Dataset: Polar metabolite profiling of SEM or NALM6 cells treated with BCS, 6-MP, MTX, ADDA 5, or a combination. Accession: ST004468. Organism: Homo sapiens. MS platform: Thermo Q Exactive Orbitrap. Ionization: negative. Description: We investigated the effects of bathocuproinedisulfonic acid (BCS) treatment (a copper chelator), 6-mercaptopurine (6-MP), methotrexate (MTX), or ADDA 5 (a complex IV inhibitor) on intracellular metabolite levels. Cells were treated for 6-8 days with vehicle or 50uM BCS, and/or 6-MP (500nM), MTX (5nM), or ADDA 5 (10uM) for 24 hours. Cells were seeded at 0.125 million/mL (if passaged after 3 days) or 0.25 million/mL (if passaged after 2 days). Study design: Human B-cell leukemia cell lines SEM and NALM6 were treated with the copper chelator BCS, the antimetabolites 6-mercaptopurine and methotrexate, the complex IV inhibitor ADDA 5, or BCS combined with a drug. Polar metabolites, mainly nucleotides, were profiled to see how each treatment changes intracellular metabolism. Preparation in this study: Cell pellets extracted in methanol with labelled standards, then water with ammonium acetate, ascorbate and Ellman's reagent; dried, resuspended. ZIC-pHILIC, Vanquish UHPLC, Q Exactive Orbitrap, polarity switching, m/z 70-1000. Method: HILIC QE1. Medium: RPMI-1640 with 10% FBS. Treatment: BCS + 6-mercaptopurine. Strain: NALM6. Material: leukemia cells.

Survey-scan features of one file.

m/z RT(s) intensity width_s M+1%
116.007 367 8.2e5 16 -
249.075 367 8.1e5 8 -
150.002 367 7.9e5 18 -
144.030 367 7.9e5 32 -
200.104 367 7.8e5 14 -
249.048 367 7.7e5 14 -
249.073 367 7.2e5 8 -
73.030 367 7.2e5 16 -
182.094 367 7.0e5 18 -
126.905 367 6.6e5 10 -
205.072 367 6.3e5 10 -
114.020 367 5.8e5 40 -
188.002 367 5.6e5 10 -
292.012 367 5.3e5 3 -
233.048 367 5.3e5 5 -
118.051 367 4.7e5 8 -
209.057 367 4.6e5 10 -
299.999 367 4.6e5 6 -
245.972 369 5.4e6 3 -
105.023 369 8.4e5 10 -
157.014 369 6.9e5 19 -
113.996 369 5.5e5 6 -
180.067 370 3.7e6 13 -
206.031 370 3.7e6 27 -
272.089 370 3.3e6 16 -
130.022 370 2.7e6 6 -
350.976 370 2.3e6 8 17
118.015 370 1.7e6 16 -
100.041 370 1.3e6 30 -
275.980 370 9.3e5 11 -
290.100 370 6.7e5 13 -
130.999 370 6.2e5 16 -
188.020 370 5.7e5 14 -
254.079 370 5.6e5 8 -
231.013 370 5.2e5 11 -
151.061 370 5.0e5 18 -
232.974 370 4.6e5 18 -
304.037 372 5.2e6 6 -
335.017 372 4.6e6 8 -
190.094 372 4.3e6 13 -
323.063 372 2.7e6 6 14
228.997 372 2.4e6 10 15
278.013 372 2.3e6 10 16
131.018 372 2.1e6 8 -
406.068 372 1.6e6 4 -
242.029 372 1.5e6 7 27
215.020 372 1.1e6 24 -
375.075 372 1.1e6 5 7
243.051 372 1.0e6 8 -
168.013 372 9.9e5 32 -
408.069 372 7.9e5 3 13
182.046 372 7.8e5 32 -
321.047 372 7.7e5 6 -
234.062 372 7.3e5 11 -
361.023 372 6.8e5 4 -
316.068 372 6.3e5 10 -
397.042 372 6.2e5 6 -
192.030 372 6.2e5 29 -
170.046 372 6.1e5 30 -
245.078 372 5.6e5 11 -
214.036 372 5.5e5 22 -
158.046 372 5.5e5 19 -
132.019 372 4.6e5 6 -
586.993 373 2.7e6 5 -
230.067 373 2.3e6 8 -
262.057 373 8.9e5 8 -
593.960 373 8.0e5 6 27
563.107 373 7.7e5 14 -
286.057 374 5.3e5 11 -
277.944 375 2.8e6 5 -
110.991 375 2.5e6 26 -
261.967 375 2.2e6 5 -
625.950 375 2.0e6 9 -
276.988 375 1.9e6 3 -
410.961 375 1.7e6 5 -
229.987 375 1.7e6 8 -
260.994 375 1.4e6 5 -
277.962 375 8.3e5 5 -
426.956 375 8.1e5 6 -
394.993 375 5.8e5 11 -
332.063 375 5.1e5 5 -
335.017 378 6.0e6 6 -
407.064 378 6.0e6 5 -
293.052 378 5.6e6 11 -
383.048 378 5.6e6 4 -
75.009 378 4.7e6 18 -
390.037 378 4.3e6 5 -
403.061 378 4.3e6 6 18
270.008 378 3.8e6 9 15
233.031 378 3.8e6 11 -
382.064 378 3.2e6 10 11
323.062 378 3.1e6 6 -
230.067 378 2.7e6 6 13
409.044 378 2.7e6 7 -
492.068 378 2.6e6 5 -
390.050 378 2.6e6 10 14
255.063 378 2.6e6 6 13
247.046 378 2.3e6 6 -
381.079 378 2.2e6 10 15
364.052 378 2.1e6 6 -
